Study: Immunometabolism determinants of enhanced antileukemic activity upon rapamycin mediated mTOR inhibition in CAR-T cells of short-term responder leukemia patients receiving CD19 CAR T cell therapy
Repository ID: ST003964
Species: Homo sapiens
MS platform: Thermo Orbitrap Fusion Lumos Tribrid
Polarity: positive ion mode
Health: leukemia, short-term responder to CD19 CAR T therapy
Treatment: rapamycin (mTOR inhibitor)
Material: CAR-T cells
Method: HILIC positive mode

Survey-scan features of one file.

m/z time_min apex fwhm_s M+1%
109.101 14.76 1.2e5 42 -
106.086 14.77 5.6e5 5 -
151.097 14.78 9.5e5 115 -
268.999 14.78 1.9e5 50 -
130.159 14.79 4.0e5 5 -
168.123 14.79 2.4e5 106 -
141.983 14.79 2.2e5 15 -
173.079 14.81 3.2e5 62 -
97.991 14.82 4.5e5 14 -
311.186 14.82 1.3e5 48 -
297.991 14.83 6.1e5 68 -
262.982 14.83 4.4e5 80 -
130.159 14.83 4.3e5 12 -
228.196 14.83 2.5e5 42 -
124.087 14.83 2.5e5 6 -
102.128 14.85 5.2e5 6 -
118.123 14.86 4.2e5 4 -
217.105 14.87 4.4e5 85 -
139.018 14.87 2.6e5 64 -
158.972 14.87 1.5e5 42 -
338.342 14.88 1.4e5 14 -
83.060 14.89 9.4e5 21 -
242.983 14.89 2.6e5 73 -
171.149 14.90 3.1e5 246 -
106.086 14.91 5.4e5 8 -
222.005 14.91 1.8e5 25 -
291.003 14.91 1.1e5 43 -
102.128 14.93 4.5e5 3 -
74.096 14.95 1.1e6 34 -
125.107 14.95 7.1e5 11 -
106.086 14.95 4.7e5 5 -
118.123 14.96 4.4e5 4 -
98.975 14.96 2.8e5 5 -
89.060 14.96 1.7e5 101 -
178.123 14.97 2.1e5 52 -
142.948 14.98 3.0e5 4 -
86.060 15.01 2.0e5 2 -
101.107 15.01 1.5e5 2 -
111.079 15.01 1.8e5 10 -
99.068 15.02 3.8e5 2 -
72.068 15.02 3.7e5 2 -
130.097 15.02 3.5e5 2 -
113.071 15.02 3.0e5 3 -
75.055 15.02 2.8e5 3 -
127.086 15.02 2.7e5 4 -
80.131 15.02 1.9e5 3 -
76.039 15.02 1.1e5 2 -
126.103 15.03 1.4e6 3 -
88.076 15.03 1.0e6 3 -
196.119 15.03 4.5e5 11 -
100.039 15.03 3.8e5 7 -
114.066 15.03 3.3e5 4 -
95.060 15.03 3.2e5 4 -
110.071 15.03 2.3e5 3 -
197.103 15.04 1.3e6 9 8
119.081 15.04 5.3e5 3 -
74.060 15.04 5.0e5 7 -
101.107 15.04 3.8e5 3 -
117.066 15.04 3.8e5 4 -
96.068 15.04 2.4e5 11 -
125.082 15.04 1.5e5 3 -
97.076 15.05 6.4e5 3 6
89.071 15.05 3.5e5 3 -
109.076 15.05 2.7e5 4 -
121.064 15.05 1.8e5 10 -
102.055 15.06 6.1e5 4 -
114.066 15.06 3.5e5 3 -
123.055 15.06 1.9e5 7 -
89.107 15.07 2.6e5 5 -
103.087 15.08 1.3e6 7 -
88.076 15.08 1.2e6 3 -
109.076 15.08 3.8e5 2 -
86.079 15.08 1.6e5 6 -
72.068 15.09 7.6e5 4 -
113.107 15.09 6.0e5 5 -
101.107 15.09 4.1e5 3 -
110.071 15.09 3.7e5 3 -
95.060 15.09 3.1e5 4 -
112.087 15.10 9.8e5 2 -
99.079 15.10 7.5e5 6 -
141.085 15.10 1.3e5 14 -
83.060 15.11 1.2e6 7 -
84.056 15.11 2.2e5 7 -
98.075 15.11 2.2e5 7 -
130.134 15.12 7.6e5 7 -
89.071 15.12 5.9e5 5 -
99.092 15.12 5.7e5 7 -
114.066 15.12 4.0e5 3 -
113.071 15.13 8.8e5 6 -
130.097 15.13 7.9e5 4 -
129.102 15.13 7.4e5 7 -
114.103 15.13 6.3e5 7 -
109.076 15.13 4.8e5 2 -
111.067 15.13 3.4e5 11 -
239.114 15.13 3.4e5 11 -
153.077 15.13 3.2e5 14 -
97.063 15.13 2.3e5 11 -
72.081 15.14 9.5e5 8 -
99.079 15.14 8.2e5 5 -
163.098 15.14 7.6e5 14 10
119.082 15.14 7.3e5 6 -
115.087 15.14 4.6e5 8 -
87.055 15.14 4.5e5 4 -
115.050 15.14 3.3e5 20 -
116.071 15.14 1.6e5 16 -
125.084 15.15 1.4e6 11 5
179.093 15.15 1.3e6 16 9
139.074 15.15 6.6e5 12 -
80.131 15.15 4.2e5 7 -
115.123 15.15 3.8e5 7 -
75.055 15.15 3.6e5 5 -
202.109 15.15 3.0e5 12 -
76.039 15.15 2.4e5 7 -
86.084 15.15 1.5e5 10 -
102.055 15.16 7.7e5 7 -
70.065 15.16 2.8e5 10 -
137.095 15.16 2.2e5 10 -
131.118 15.16 2.0e5 16 -
88.076 15.17 1.4e6 5 -
130.134 15.17 9.9e5 3 -
74.060 15.17 6.8e5 6 -
101.107 15.17 6.3e5 4 9
110.071 15.17 5.6e5 5 -
128.082 15.17 5.3e5 8 -
129.102 15.18 8.3e5 7 -
124.082 15.18 7.3e5 6 -
86.060 15.18 5.8e5 10 -
86.079 15.18 2.6e5 8 -
111.055 15.18 1.9e5 5 -
105.102 15.18 1.3e5 11 -
113.071 15.19 9.1e5 5 -
99.092 15.19 7.7e5 8 -
109.076 15.19 6.1e5 5 -
87.055 15.19 5.8e5 5 -
80.131 15.19 3.5e5 2 -
125.095 15.19 1.2e5 8 -
97.076 15.20 1.3e6 9 -
72.081 15.20 1.2e6 4 -
113.107 15.20 1.0e6 9 -
130.097 15.20 9.9e5 5 -
115.087 15.20 5.7e5 8 -
127.086 15.20 5.7e5 13 -
88.095 15.20 4.3e5 12 -
84.081 15.20 3.8e5 5 -
104.071 15.20 3.2e5 17 -
123.055 15.20 1.2e5 5 -
98.975 15.21 3.8e5 4 -
88.076 15.22 1.3e6 4 -
124.091 15.22 9.7e5 10 13
72.068 15.22 8.0e5 2 -
355.070 15.22 6.6e5 10 -
84.081 15.22 5.7e5 6 -
112.051 15.22 4.3e5 16 -
81.070 15.22 3.7e5 13 -
106.078 15.22 3.2e5 6 -
137.132 15.22 1.9e5 8 -
120.093 15.22 1.8e5 4 -
357.067 15.22 1.5e5 3 -
107.060 15.22 1.3e5 5 -
105.070 15.22 1.2e5 13 -
102.055 15.23 6.9e5 3 -
114.073 15.23 3.4e5 6 -
176.118 15.23 1.4e5 15 -
115.075 15.23 1.3e5 4 -
124.098 15.25 1.9e5 8 -
109.101 15.25 1.6e5 15 -
72.081 15.26 9.5e5 4 -
84.056 15.26 7.0e5 12 -
87.055 15.26 6.9e5 3 -
98.975 15.26 5.1e5 4 -
130.097 15.27 1.1e6 4 -
136.022 15.27 3.3e5 19 -
147.113 15.27 1.2e5 22 -
136.062 15.28 3.6e5 10 -
125.107 15.30 4.8e5 2 -
91.054 15.30 3.0e5 5 -
146.092 15.30 2.1e5 7 -
107.060 15.30 2.1e5 3 -
178.134 15.30 1.7e5 5 -
123.055 15.30 1.5e5 5 -
207.124 15.30 1.3e5 5 -
139.112 15.30 1.2e5 14 -
88.076 15.31 1.4e6 3 4
129.102 15.31 1.4e6 3 8
142.098 15.31 1.3e6 5 9
101.107 15.31 1.2e6 3 7
74.060 15.31 1.2e6 5 4
127.087 15.31 1.1e6 4 10
169.145 15.31 9.4e5 4 8
163.098 15.31 9.0e5 4 -
150.103 15.31 8.9e5 4 8
152.118 15.31 8.7e5 4 -
125.084 15.31 8.7e5 5 -
95.060 15.31 8.3e5 4 -
154.097 15.31 7.7e5 4 8
169.108 15.31 7.4e5 5 -
145.097 15.31 7.4e5 6 10
137.082 15.31 7.1e5 5 -
117.102 15.31 7.0e5 4 -
124.093 15.31 6.9e5 15 -
